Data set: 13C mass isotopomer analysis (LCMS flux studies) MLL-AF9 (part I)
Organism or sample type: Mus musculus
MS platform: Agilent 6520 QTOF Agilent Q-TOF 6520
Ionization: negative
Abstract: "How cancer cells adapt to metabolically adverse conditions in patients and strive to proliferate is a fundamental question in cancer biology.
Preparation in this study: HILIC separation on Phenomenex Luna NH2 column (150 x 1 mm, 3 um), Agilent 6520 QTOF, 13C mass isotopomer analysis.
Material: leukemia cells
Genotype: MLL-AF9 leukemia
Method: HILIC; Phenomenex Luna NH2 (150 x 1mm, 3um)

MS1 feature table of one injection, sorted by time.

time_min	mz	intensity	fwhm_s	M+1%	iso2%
28.84	931.992	1.4e3	38	-	-
28.86	847.571	3.5e3	78	-	-
28.87	774.531	5.0e3	50	-	-
28.87	661.199	2.0e3	47	-	-
28.87	467.129	1.8e3	13	-	-
28.87	701.175	1.8e3	36	-	-
28.89	770.547	4.6e3	278	-	-
28.89	911.258	4.4e3	32	-	-
28.89	804.565	2.1e3	104	-	-
28.89	763.565	1.5e3	30	-	-
28.91	862.570	2.3e3	37	-	-
28.91	359.116	1.6e3	24	-	-
28.91	845.598	1.3e3	7	-	-
28.92	700.174	6.0e3	28	-	-
28.92	725.476	2.7e3	15	-	-
28.92	517.272	2.4e3	32	-	-
28.92	330.078	1.7e3	33	-	-
28.92	932.490	1.6e3	29	-	-
28.94	912.256	1.8e3	30	-	-
28.94	727.512	1.5e3	11	-	-
28.94	372.132	1.4e3	65	-	-
28.94	1047.212	1.4e3	52	-	-
28.96	444.241	5.3e3	43	-	-
28.97	328.031	1.3e3	42	-	-
28.97	870.504	1.2e3	21	-	-
28.99	466.124	3.2e3	8	-	-
28.99	773.541	2.2e3	68	-	-
28.99	660.506	2.1e3	50	-	-
28.99	848.622	1.6e3	9	-	-
29.01	744.553	5.5e3	204	-	-
29.01	673.250	3.2e3	32	56	32
29.01	257.924	1.8e3	40	-	-
29.01	162.838	1.6e3	69	-	-
29.02	417.321	4.1e3	24	-	-
29.02	830.442	1.8e3	12	76	-
29.02	750.534	1.7e3	33	-	-
29.02	922.191	1.5e3	56	-	-
29.02	195.031	1.5e3	37	-	-
29.04	713.203	5.3e3	16	-	-
29.04	742.529	2.0e3	112	-	-
29.04	698.494	1.6e3	33	-	-
29.04	635.483	1.3e3	35	-	-
29.04	718.536	1.2e3	37	-	-
29.06	676.496	4.0e3	94	-	-
29.07	634.488	2.9e3	155	-	-
29.07	592.404	2.2e3	43	-	-
29.07	261.055	2.0e3	113	-	-
29.07	923.191	1.9e3	22	-	-
29.07	815.559	1.7e3	38	-	-
29.07	717.506	1.4e3	66	-	-
29.07	691.478	1.2e3	10	-	-
29.09	271.155	1.9e3	28	-	-
29.09	249.974	1.5e3	133	-	-
29.09	726.486	1.5e3	18	-	-
29.09	829.949	1.5e3	41	-	-
29.09	418.323	1.4e3	21	-	-
29.09	518.269	1.3e3	10	-	-
29.09	525.137	1.2e3	41	-	-
29.11	727.523	1.8e3	15	-	-
29.11	312.907	1.3e3	82	-	-
29.12	772.538	4.0e3	65	-	-
29.12	771.550	2.2e3	269	-	-
29.12	274.051	1.9e3	59	-	-
29.12	973.218	1.4e3	59	-	-
29.12	388.131	1.3e3	53	-	-
29.14	591.401	5.0e3	70	-	-
29.14	466.133	2.9e3	10	-	-
29.14	921.191	1.9e3	56	-	-
29.14	400.052	1.7e3	55	-	-
29.14	467.134	1.7e3	17	-	-
29.14	777.550	1.4e3	7	-	-
29.14	171.136	1.3e3	7	-	-
29.16	659.504	4.8e3	108	-	-
29.16	345.086	3.7e3	101	-	-
29.16	773.178	3.6e3	25	-	-
29.17	769.534	4.7e3	158	-	-
29.17	678.476	4.1e3	126	59	-
29.17	289.059	2.2e3	98	-	-
29.17	686.608	1.5e3	66	51	-
29.17	711.467	1.3e3	45	-	-
29.17	543.102	1.2e3	66	-	-
29.19	326.034	3.2e3	83	-	-
29.19	793.574	2.1e3	166	-	-
29.19	259.920	1.4e3	45	-	-
29.21	745.556	3.0e3	206	-	-
29.21	578.499	2.9e3	127	-	-
29.21	677.498	2.8e3	88	-	-
29.21	914.244	2.7e3	66	78	40
29.21	572.480	2.0e3	206	-	-
29.21	330.080	1.7e3	57	-	-
29.22	1029.195	5.1e3	50	62	-
29.22	725.492	3.1e3	26	-	-
29.22	661.507	2.3e3	115	-	-
29.24	660.510	2.2e3	39	-	-
29.24	862.594	1.4e3	9	-	-
29.24	718.532	1.3e3	44	-	-
29.26	466.125	2.6e3	19	-	-
29.26	829.160	1.6e3	7	-	-
29.26	329.093	1.6e3	16	-	-
29.26	631.495	1.5e3	67	-	-
